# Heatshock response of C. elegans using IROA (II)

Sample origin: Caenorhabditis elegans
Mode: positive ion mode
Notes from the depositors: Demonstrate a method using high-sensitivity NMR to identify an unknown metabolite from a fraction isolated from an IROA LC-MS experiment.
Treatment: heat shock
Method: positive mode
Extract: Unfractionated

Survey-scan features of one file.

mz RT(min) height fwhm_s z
146.118 4.58 1.3e7 5 -
135.102 4.62 4.4e7 20 1
157.084 4.62 1.6e7 20 -
145.079 4.63 2.4e7 5 -
138.055 4.63 2.1e7 5 -
195.036 4.63 2.1e7 16 1
127.068 4.63 1.8e7 5 -
380.074 4.63 1.2e7 5 -
144.075 4.63 9.3e6 5 -
392.114 4.63 9.2e6 5 -
205.097 4.65 4.9e8 4 -
216.134 4.65 4.2e8 4 -
206.101 4.65 2.8e8 4 -
215.131 4.65 2.6e8 4 -
188.071 4.65 2.5e8 4 -
199.108 4.65 1.9e8 4 -
189.074 4.65 1.4e8 4 -
198.104 4.65 1.2e8 4 -
214.127 4.65 8.7e7 4 -
207.104 4.65 7.8e7 4 -
190.077 4.65 4.1e7 4 -
197.101 4.65 4.0e7 4 -
213.124 4.65 2.7e7 4 -
208.107 4.65 2.5e7 4 1
196.098 4.65 1.2e7 4 -
250.579 4.65 1.2e7 4 2
191.081 4.65 1.1e7 4 -
250.077 4.65 1.1e7 4 -
163.042 4.67 1.3e7 3 -
305.157 4.67 1.0e7 3 -
169.063 4.67 9.8e6 3 -
153.102 4.67 9.2e6 3 -
300.202 4.69 2.7e7 4 1
283.175 4.69 1.3e7 4 -
83.060 4.69 9.6e6 44 -
102.034 4.74 2.5e7 12 -
84.081 4.78 5.5e7 6 -
282.097 4.80 2.1e7 4 -
283.101 4.80 1.4e7 4 1
294.137 4.80 1.0e7 4 -
